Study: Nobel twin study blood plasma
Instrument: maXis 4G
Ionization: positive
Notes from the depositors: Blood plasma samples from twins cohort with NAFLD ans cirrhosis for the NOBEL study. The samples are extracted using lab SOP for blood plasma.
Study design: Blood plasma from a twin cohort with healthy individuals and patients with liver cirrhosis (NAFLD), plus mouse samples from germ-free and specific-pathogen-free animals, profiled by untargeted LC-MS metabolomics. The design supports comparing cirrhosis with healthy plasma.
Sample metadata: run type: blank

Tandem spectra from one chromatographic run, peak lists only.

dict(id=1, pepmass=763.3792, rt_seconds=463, Mz=[132.9649,146.9789,189.0564,203.9696,205.0081,221.0530,299.1382,300.1514,307.0606,309.0092,321.1468,339.1838,359.9998,361.2318,365.1320,366.1514,401.8648,419.1854,421.0776,421.1339,421.2357,422.2349,423.2332,458.9114,578.3587,617.9733,694.0222,716.9511], i=[31,30,30,27,30,38,31,28,29,32,184,29,27,27,153,28,32,154,31,35,1000,234,95,41,27,43,32,30])

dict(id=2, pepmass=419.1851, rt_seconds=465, Mz=[129.0730,132.9847,137.0529,146.1041,146.9811,169.0181,195.1064,218.0577,223.1076,241.1217,254.9997,256.8373,266.9545,275.1395,287.1248,295.8555,299.0624,307.0980,343.0994,349.0405,353.1276,358.8348,358.9797,394.0038,403.2479,409.0988,417.2741,419.1873], i=[54,86,54,78,89,66,70,91,54,54,84,60,74,70,76,101,64,74,93,64,78,66,93,119,60,68,99,1000])

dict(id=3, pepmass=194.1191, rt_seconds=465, Mz=[97.0022,97.9870,107.0843,109.0647,141.0331,147.0628,152.0862,154.0727,160.0889,163.1553,169.9764,170.9637,194.1185], i=[131,114,74,91,173,139,82,111,128,51,114,122,1000])

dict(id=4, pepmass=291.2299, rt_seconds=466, Mz=[117.9957,137.0091,145.0999,173.1346,177.0337,179.0023,185.0140,214.9754,217.1313,217.9321,220.9399,221.1186,221.9755,233.0005,250.1808,250.9039,253.9792,274.0814,275.2336,291.2296], i=[74,82,68,53,99,60,62,49,66,70,55,64,74,60,49,72,55,74,66,1000])

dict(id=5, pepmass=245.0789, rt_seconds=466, Mz=[81.0318,124.0898,125.0917,150.9732,151.0151,170.0736,175.9719,198.0337,203.1464,203.8952,209.1053,212.1410,214.8845,214.9493,219.9448,221.1518,229.0667,239.0434,242.1496,245.0809], i=[106,592,170,103,84,100,90,164,138,113,125,238,87,116,87,151,77,100,103,1000])

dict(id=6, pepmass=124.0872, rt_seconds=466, Mz=[93.0228,124.0879], i=[52,1000])

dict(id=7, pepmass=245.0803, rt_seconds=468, Mz=[77.9862,81.0362,112.0500,121.1002,124.0875,124.1107,152.9537,153.0020,166.9976,167.1176,173.9322,179.0244,180.0078,180.9722,181.9771,193.1043,194.0074,194.1349,199.0246,212.1454,221.1577,222.8946,226.1789,226.9568,226.9981,228.0266,237.1830,245.0772], i=[117,83,124,95,1000,102,73,143,95,89,121,121,121,143,117,152,111,162,102,114,175,67,86,117,108,73,105,873])

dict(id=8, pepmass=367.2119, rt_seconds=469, Mz=[101.0061,111.9702,122.9844,131.0721,144.1829,163.1167,165.0869,171.0145,184.8279,195.1057,214.8687,229.1315,254.1317,274.9980,275.1554,283.1982,291.1647,305.9281,307.2132,309.1610,321.1609,323.1420,327.0296,329.3067,341.1312,341.9427,365.1324,367.2118], i=[200,156,111,144,111,130,141,137,119,107,107,119,111,185,122,115,148,119,115,126,107,104,185,111,122,126,119,1000])

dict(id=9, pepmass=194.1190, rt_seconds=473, Mz=[135.0459,137.0278,149.0212,149.1353,151.1108,153.0749,155.0363,162.0014,167.0348,169.9464,169.9900,172.9699,175.9733,183.0319,194.1182], i=[221,131,142,154,90,348,112,97,135,101,79,101,56,101,1000])

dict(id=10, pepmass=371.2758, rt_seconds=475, Mz=[85.1029,101.0706,124.0913,131.0866,141.1299,172.9414,173.9911,181.0668,195.1476,263.2427,265.0549,269.9833,270.9764,274.8936,275.9547,299.2628,315.1810,324.1427,325.1728,327.1889,332.9204,340.0073,349.0004,353.2782,355.2512,355.2821,369.2840,371.2766], i=[54,61,57,59,118,71,64,82,57,78,59,64,68,59,83,59,56,62,80,69,66,80,59,76,57,92,61,1000])

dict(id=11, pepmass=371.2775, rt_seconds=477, Mz=[80.9474,82.0263,83.0850,92.0624,96.0164,124.0805,125.0221,125.0324,135.0011,149.0236,183.0483,205.0231,227.9885,231.9501,239.1335,247.1687,249.9384,256.9240,264.1041,290.0819,311.0974,312.1003,331.3067,339.1272,345.1988,355.2833,365.2243,371.2795], i=[62,68,68,81,64,61,70,90,61,62,75,77,64,64,73,62,88,62,64,66,68,66,112,90,64,64,70,1000])

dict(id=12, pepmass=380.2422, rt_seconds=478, Mz=[80.9477,99.0801,111.0751,115.9634,172.8624,194.9419,209.0350,223.0932,230.9207,232.9159,236.9327,240.1206,245.9632,246.0755,257.1147,268.1208,273.1458,282.2094,283.0093,293.1030,320.0595,328.0821,337.1493,339.0739,359.2631,365.9489,374.8831,380.2414], i=[29,40,41,35,38,33,35,24,46,35,41,24,38,26,28,130,55,31,36,40,38,48,29,45,42,37,35,1000])

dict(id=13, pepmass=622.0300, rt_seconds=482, Mz=[146.9696,227.9304,228.9052,229.9223,243.9398,245.9395,248.9763,254.9286,269.9362,274.9294,287.9452,291.9391,323.1344,329.9699,331.9530,353.9496,395.9596,413.9729,415.9743,435.9827,455.9837,475.9984,477.9898,540.0110,558.0291,611.3690,620.5179,622.0298], i=[19,41,19,20,31,56,28,21,52,32,26,20,18,21,35,17,22,18,22,25,25,24,43,114,35,21,17,1000])

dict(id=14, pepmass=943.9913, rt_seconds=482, Mz=[86.0946,123.0797,173.9887,192.8712,215.1133,234.9034,239.0383,239.0945,248.9335,307.9080,315.0300,339.2497,371.0689,420.1957,452.0236,465.9895,487.2754,493.9745,503.8658,563.3329,592.9351,600.8481,612.1203,623.2491,655.3298,658.2676,784.3062,943.9895], i=[96,84,81,104,104,73,84,96,81,94,101,86,99,86,71,71,96,84,71,84,73,116,96,89,81,119,91,1000])

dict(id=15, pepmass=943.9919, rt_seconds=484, Mz=[220.8954,226.2283,245.9259,255.1166,269.8868,322.1452,337.9753,344.9972,359.2428,405.8317,407.1806,419.1613,420.7894,421.7928,474.7211,476.0478,488.1985,488.2828,524.7450,547.3514,640.5119,726.1447,730.7018,799.3723,883.1425,903.5083,940.0913,944.0012], i=[79,66,70,68,94,85,79,72,64,64,74,89,104,79,89,64,68,96,70,104,74,77,74,87,104,102,100,1000])

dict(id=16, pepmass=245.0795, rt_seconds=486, Mz=[83.0894,84.9587,118.0294,124.0880,143.9875,148.0882,159.0205,161.0228,165.1112,166.9692,176.0976,185.0919,203.1389,205.0436,212.1417,221.1459,227.0082,245.0778], i=[169,214,54,803,41,92,64,132,132,115,156,78,329,136,132,203,71,1000])

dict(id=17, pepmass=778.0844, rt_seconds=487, Mz=[157.0329,215.9759,225.9339,226.9185,241.1019,246.9769,266.9480,282.9220,297.9412,299.9233,308.0661,312.9636,315.9369,340.9291,357.6616,392.9603,399.2568,407.8840,429.9562,430.9340,454.8169,531.8088,607.9495,693.9952,694.9962,736.0610,738.1584,778.0941], i=[154,282,164,111,115,128,187,108,111,223,118,108,157,111,138,115,151,108,167,121,141,108,111,1000,223,111,118,157])

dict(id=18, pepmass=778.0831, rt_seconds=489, Mz=[121.0341,164.9598,196.1664,212.1066,238.8613,258.1186,277.8876,288.9818,297.9302,319.9293,358.2028,371.0120,399.2623,403.0692,482.0144,507.1089,541.9656,551.3508,571.0279,575.0226,583.3647,603.7850,684.1915,693.9891,694.9864,736.0485,737.0375,778.0857], i=[108,102,99,105,99,177,96,150,132,117,99,114,99,135,111,123,183,102,102,126,135,141,126,1000,245,608,260,410])

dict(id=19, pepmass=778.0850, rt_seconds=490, Mz=[155.9805,226.9071,230.8423,315.9499,317.7073,317.9363,327.8681,334.2451,335.2328,347.9940,349.8693,354.0932,429.9484,462.8430,467.9731,476.4392,541.9777,542.9616,591.9183,593.0743,612.8818,671.1439,687.4089,693.9092,693.9914,694.9917,736.0266,778.0816], i=[99,102,106,102,106,102,130,115,134,112,118,106,186,134,106,124,112,134,106,109,140,124,112,124,1000,165,366,137])

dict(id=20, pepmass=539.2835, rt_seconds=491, Mz=[104.1092,150.9700,165.0959,171.0105,183.1022,186.9956,225.1134,239.9608,261.0583,303.2355,312.9581,315.1982,319.9296,357.8513,366.2011,367.1339,386.4465,395.4878,397.1453,397.2160,457.2466,461.3709,498.4961,507.4994,507.9922,509.9993,537.3394,539.2804], i=[148,141,183,158,190,132,363,158,158,177,138,302,154,129,141,129,154,241,135,187,132,180,1000,926,161,444,267,836])

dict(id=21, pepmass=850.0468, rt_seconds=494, Mz=[104.1091,153.9856,164.9576,175.9883,227.9244,242.9776,245.9368,317.9402,319.9295,365.6507,487.2928,523.9587,524.3741,543.9591,546.3503,547.3632,675.9849,695.9846,807.9003,808.0032,808.9969,812.2202,850.0535], i=[81,23,30,29,28,26,37,38,31,22,39,22,22,37,46,23,62,34,22,1000,172,20,139])

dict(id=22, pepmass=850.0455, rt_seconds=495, Mz=[166.0269,175.9839,190.9516,206.9950,227.9254,228.9097,245.9377,267.0090,288.0004,300.9123,359.9409,411.9408,431.9460,455.2767,456.3034,471.9499,487.2807,521.1937,523.9564,543.9501,546.3694,563.9601,573.0781,675.9709,808.0036,809.0089,810.0031,850.0450], i=[30,27,30,26,50,38,33,32,34,26,28,39,30,54,28,39,28,27,48,26,66,36,31,92,1000,217,26,192])

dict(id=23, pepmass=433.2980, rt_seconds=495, Mz=[119.0873,131.0883,143.0246,148.0971,159.1159,173.1341,174.1375,184.9545,218.1236,228.9967,236.0298,255.2132,256.2173,279.2660,280.0969,303.1824,319.6662,322.1443,323.0969,327.1930,327.2331,328.2360,353.0892,354.0653,387.2861,393.1958,396.1484,431.7641], i=[62,83,67,56,76,1000,49,56,40,44,47,362,122,59,49,43,56,40,40,42,114,119,65,62,58,72,40,45])

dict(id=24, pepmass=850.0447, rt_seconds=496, Mz=[175.9886,216.9585,227.9272,228.9069,245.9340,261.1103,299.9341,307.1731,319.9367,339.9413,359.9431,391.9387,413.9957,433.2564,440.1740,451.9524,455.2795,462.9853,563.9746,565.0445,577.1020,675.9777,677.9809,772.1103,808.0010,809.0071,810.4506,850.0481], i=[41,33,57,57,50,26,37,27,26,34,44,35,29,25,31,32,42,42,26,30,27,57,29,27,1000,136,26,153])

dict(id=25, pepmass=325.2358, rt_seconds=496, Mz=[77.0050,107.0692,109.0657,111.1186,125.0219,129.0259,131.0029,144.8876,160.9878,163.0714,170.9952,172.9889,202.0797,212.0049,213.1139,227.0422,237.1091,247.9939,255.2144,257.9314,258.7841,265.0562,272.2436,275.0677,301.1703,307.2160,323.2266,325.2361], i=[61,44,26,37,31,33,38,19,41,40,44,22,26,40,30,22,26,33,26,31,20,46,34,36,20,27,36,1000])

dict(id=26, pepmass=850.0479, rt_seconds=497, Mz=[155.0002,211.9256,227.9311,228.9048,245.9386,248.9161,250.9199,266.1927,299.9302,324.9367,341.9358,364.9712,407.2381,431.0912,449.9546,471.9563,504.6745,563.9611,593.2994,598.2627,666.0784,675.9716,711.4420,778.0062,807.9982,809.0103,810.0233,850.0505], i=[37,29,73,54,99,50,30,44,44,29,33,34,41,38,31,53,30,34,35,35,33,69,47,30,1000,166,71,183])

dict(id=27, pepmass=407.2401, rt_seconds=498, Mz=[122.9910,123.0456,129.0535,155.0645,174.1360,176.9880,178.0165,188.9843,191.0726,214.9365,227.0688,245.1692,256.0086,256.0674,277.1446,305.1965,322.2268,329.8651,347.2216,355.2345,365.2340,369.6622,374.0528,384.6761,390.2859,400.2424,405.2657,407.2411], i=[53,69,74,61,63,53,82,74,61,59,80,69,74,69,65,65,99,97,95,74,63,88,94,78,65,67,177,1000])

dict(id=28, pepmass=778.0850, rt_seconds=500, Mz=[104.9930,165.9406,173.0160,173.0796,184.8901,211.9431,221.0388,225.0358,235.9701,317.9355,318.9372,321.1995,399.2716,449.9292,465.2851,482.6606,492.5334,536.7691,540.2690,577.1531,647.1746,693.5053,693.9872,694.9786,695.0220,717.3972,736.0320,745.9667], i=[67,79,67,84,88,112,79,98,67,107,126,84,84,121,107,70,79,86,84,100,77,102,1000,105,95,79,256,88])

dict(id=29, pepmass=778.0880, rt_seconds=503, Mz=[175.9839,190.0679,241.9476,252.9043,255.9726,297.9515,303.9468,317.9416,383.0805,399.2128,399.2620,430.9309,449.9437,458.8694,486.2557,487.1026,517.2108,549.3986,557.4095,610.7990,616.1410,657.5929,680.0789,693.9886,736.0398,737.0470,756.3938,778.0873], i=[128,117,128,128,139,121,125,121,154,143,135,125,172,139,143,161,128,121,121,176,154,128,179,1000,260,245,135,282])

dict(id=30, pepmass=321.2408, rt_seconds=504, Mz=[80.9465,168.8594,184.8615,191.1429,196.0182,203.0211,217.0795,249.2234,261.0038,261.2289,265.1427,285.8797,295.0752,297.0594,297.9388,303.9177,305.8889,319.1525,319.2283,321.2383], i=[81,81,51,109,71,109,63,96,114,124,88,83,81,28,116,71,81,121,298,1000])

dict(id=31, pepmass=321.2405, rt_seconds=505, Mz=[80.0271,118.9206,131.0260,150.1355,157.0132,171.1213,183.9943,205.9891,209.0859,218.9057,219.0247,223.1190,231.9995,240.1647,241.0773,241.9840,245.1141,253.9882,257.9753,265.0551,279.0597,279.8484,279.9443,299.1541,303.9484,319.2244,321.2408], i=[55,55,90,59,37,55,79,49,62,62,62,69,73,102,48,44,66,38,73,42,75,62,24,69,68,260,1000])

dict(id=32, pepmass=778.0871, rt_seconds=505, Mz=[100.1216,135.0789,183.9548,184.9659,213.9662,248.9141,315.9475,318.9165,342.8157,388.6776,409.1124,409.2756,424.4667,434.0023,458.2245,462.7352,481.2820,491.1612,561.9633,629.0612,688.8532,693.9858,694.0439,694.9962,721.1340,736.0435,744.8218,762.0723], i=[129,110,113,116,147,129,138,135,110,110,125,113,157,119,116,113,107,116,163,110,144,1000,110,160,107,169,113,107])

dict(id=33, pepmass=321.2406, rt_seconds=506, Mz=[130.8879,139.0105,167.0175,175.0748,187.0607,191.1530,194.9027,195.1678,211.0592,213.0357,241.0028,248.9321,260.2452,260.9824,271.1710,279.9964,281.9062,300.9318,301.1046,311.1897,319.1264,319.2271,321.2411], i=[33,71,84,74,109,93,65,65,55,144,104,44,49,74,87,95,63,95,84,71,95,196,1000])

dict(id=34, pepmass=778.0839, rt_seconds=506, Mz=[214.9617,227.9629,243.9387,295.9384,297.9349,299.1499,325.0127,326.8463,347.0093,373.2256,412.1433,412.2471,445.8954,449.0740,492.8932,505.7422,561.9631,562.9895,617.7488,693.9889,694.9844,696.7923,697.7938,722.4999,725.1602,729.4554,736.0378,778.0924], i=[116,119,116,131,194,119,116,112,119,153,138,116,134,127,168,119,157,123,153,1000,112,138,134,131,127,149,239,224])

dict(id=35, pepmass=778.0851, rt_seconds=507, Mz=[152.9645,195.0880,205.9243,213.0125,225.9393,240.8433,243.9415,245.0440,246.9183,259.1363,260.8793,266.9893,293.0094,348.9984,368.9689,397.0895,424.2315,431.8665,434.8423,449.9623,541.1799,598.9948,649.6147,693.9936,694.9915,736.0401,736.2161,778.0952], i=[86,86,118,86,96,81,96,108,88,111,123,88,98,81,86,86,126,106,93,83,106,81,91,1000,93,463,106,181])

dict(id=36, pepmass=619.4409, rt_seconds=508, Mz=[151.9436,167.0164,204.9767,206.9680,211.9745,226.9469,227.9269,245.9384,246.9218,265.9495,267.9418,269.9388,274.9357,288.9333,328.1725,329.9573,337.9234,352.9404,391.9756,393.9683,413.9761,455.9908,475.9945,495.2009,540.0079,558.0117,617.9080,619.4411], i=[56,51,124,61,53,53,91,173,55,70,78,169,77,49,50,56,53,75,55,75,83,59,66,51,290,93,52,1000])

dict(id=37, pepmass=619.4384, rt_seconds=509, Mz=[125.9921,186.9621,204.9758,208.9220,210.9193,245.9407,246.9222,267.9453,274.9339,280.9598,287.9396,288.9355,291.9337,311.9427,331.9569,351.9613,373.9577,387.9716,391.9726,393.9726,413.9741,415.9717,457.9824,475.9983,477.9873,540.0006,558.0172,619.4389], i=[131,88,95,104,152,95,104,128,218,121,230,117,98,86,85,173,100,93,100,200,130,92,90,237,178,608,140,1000])

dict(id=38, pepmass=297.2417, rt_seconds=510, Mz=[80.9513,84.9613,121.1012,123.1176,139.0802,139.1477,151.1114,161.1389,189.1170,195.9042,196.0138,206.8768,215.0318,228.9749,235.2125,237.2313,240.1975,241.0809,244.2158,248.8941,249.9663,259.0462,261.0992,269.1245,270.2809,279.1104,280.2334,297.2393], i=[91,96,83,71,60,52,64,65,52,58,71,60,56,54,44,46,60,64,62,52,81,46,56,56,54,100,91,1000])

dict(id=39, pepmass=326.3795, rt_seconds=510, Mz=[77.0061,89.0709,118.0373,125.1089,157.0672,169.1045,181.0822,183.1404,186.2254,188.8946,221.9378,229.0725,236.9853,241.1067,265.0459,269.2861,276.1567,286.9582,295.8732,308.0912,309.2735,315.0427,326.3792], i=[32,31,36,39,27,39,50,51,104,46,31,35,44,44,26,29,33,24,32,29,49,23,1000])

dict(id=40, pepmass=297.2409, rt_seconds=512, Mz=[79.0545,95.0508,97.1028,99.0467,99.0833,109.0647,111.1154,112.1198,123.0436,127.1110,139.0761,139.1118,142.0497,146.0987,150.1375,159.1180,163.1538,178.0176,181.1270,184.0952,213.9211,235.2436,255.0564,258.1629,279.2340,281.2452,288.9404,297.2401], i=[35,33,27,33,21,17,17,19,17,28,22,18,17,16,31,18,17,17,19,19,17,19,25,20,24,31,19,1000])

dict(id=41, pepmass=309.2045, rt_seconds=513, Mz=[76.0684,83.0882,99.0445,107.0500,109.0552,151.0852,156.9858,158.9719,168.9380,178.1363,189.0840,203.1745,205.1017,206.9699,207.1733,209.1511,211.0607,235.9323,243.0910,247.1097,250.0206,268.9628,293.8711,307.0949,307.2439,309.2043], i=[115,150,115,103,80,80,77,68,71,130,142,89,103,130,115,115,80,97,62,86,94,83,68,89,150,1000])

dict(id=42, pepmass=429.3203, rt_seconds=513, Mz=[138.9897,140.0714,144.0716,147.0534,149.0316,197.0818,202.1140,208.9044,210.9907,214.9164,236.0958,242.0944,284.6949,297.2697,311.2978,312.2944,325.8410,345.2332,355.3252,367.2927,369.2820,371.2420,374.1603,375.1940,380.9362,411.1853,413.1834,429.3196], i=[99,149,120,110,84,107,177,99,84,89,130,84,112,117,339,285,97,91,94,115,81,86,81,112,91,107,86,1000])

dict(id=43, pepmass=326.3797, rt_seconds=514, Mz=[77.0042,95.0172,96.0169,115.9677,151.1136,159.0045,170.9954,184.1913,184.9856,186.2188,224.8962,227.0195,257.0517,267.1950,278.2189,286.9713,288.9351,291.2665,324.3308,326.3767], i=[58,85,56,75,77,23,68,43,46,21,52,112,56,43,60,68,52,66,72,1000])

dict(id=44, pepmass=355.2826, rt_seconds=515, Mz=[80.9333,80.9504,86.9575,107.0529,113.0780,116.0226,126.0677,137.0574,148.8619,155.1087,182.1166,198.1817,202.1093,209.9506,218.8699,237.1138,266.8918,269.9344,275.8552,312.2054,312.9032,331.2990,332.2993,337.2711,343.6595,350.2570,353.2840,355.2824], i=[73,81,77,75,103,67,93,85,79,211,237,75,93,65,85,75,75,73,63,73,81,221,89,71,73,75,126,1000])

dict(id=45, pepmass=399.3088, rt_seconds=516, Mz=[80.9482,87.0429,95.0175,95.0845,134.9893,143.0442,145.9934,157.0285,159.0432,177.0511,184.0846,210.1866,210.9767,215.9687,250.9837,266.9950,300.1923,311.2935,312.9639,324.8787,337.8357,343.0517,343.2269,346.0025,359.3363,378.0261,379.3174,399.3134], i=[194,71,106,106,88,85,156,92,99,134,85,99,145,95,120,184,71,180,99,120,85,67,141,106,92,106,95,1000])

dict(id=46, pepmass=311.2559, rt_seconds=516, Mz=[93.0379,99.0799,127.0412,142.9757,147.0879,154.0672,159.9709,162.0966,165.1283,178.0627,181.0948,231.1756,234.1202,251.0899,251.1273,253.1108,268.9076,269.1690,271.1635,279.0656,290.1766,291.8914,292.8104,299.2204,309.1289,309.1998,309.2434,311.2601], i=[94,234,162,157,136,85,140,187,217,145,106,111,187,153,102,119,111,111,106,179,149,111,89,140,447,200,132,1000])

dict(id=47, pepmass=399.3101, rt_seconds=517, Mz=[117.0338,121.1032,123.0823,128.9882,143.0115,173.0783,175.0399,178.8887,182.0052,199.0735,213.0480,221.2254,227.9235,271.8589,307.3159,312.7697,315.7502,329.9184,342.8638,353.8645,366.4169,367.2166,375.1817,378.2555,384.3241,397.1761,397.2635,399.3105], i=[57,60,49,66,53,49,66,44,81,52,53,62,47,44,52,65,53,58,60,60,84,62,47,73,52,65,66,1000])

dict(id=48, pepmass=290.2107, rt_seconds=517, Mz=[77.0040,80.9465,82.9476,85.1043,124.0371,139.0108,158.9924,160.9970,166.0997,171.0101,178.9690,206.9988,221.2316,245.0710,261.1054,276.9860,290.2097], i=[80,95,56,115,62,44,118,127,62,86,133,89,86,65,154,107,1000])

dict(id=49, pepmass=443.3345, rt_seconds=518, Mz=[145.0473,149.0501,193.9972,197.8860,213.1138,220.9290,227.1577,255.1191,257.0889,265.0916,315.8890,324.8384,341.0129,343.9028,345.0545,349.0115,356.8925,358.9050,364.0644,364.9846,376.2560,385.1801,386.9474,387.2586,406.3356,411.1991,424.9270,443.3350], i=[51,83,47,68,128,53,64,58,88,66,96,68,96,60,68,56,96,56,79,56,60,113,92,53,75,53,98,1000])

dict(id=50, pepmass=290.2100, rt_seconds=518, Mz=[83.0861,95.0867,121.0277,123.0869,132.8882,139.0069,166.0992,171.1385,205.0284,220.9384,223.1203,242.2454,272.0819,290.2109], i=[58,72,62,85,48,60,68,70,74,159,48,64,60,1000])

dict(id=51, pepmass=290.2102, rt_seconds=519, Mz=[80.9498,107.0705,135.1206,136.1117,159.0119,163.0834,165.1229,171.0126,179.0005,192.8870,200.0244,206.9797,215.0202,215.0760,218.9237,221.0435,223.1140,224.8932,236.0901,245.9423,246.9640,263.3186,271.0520,271.0898,273.0281,290.2091], i=[251,149,162,140,98,128,145,272,174,145,115,102,102,196,162,149,140,140,196,85,72,174,94,217,111,1000])
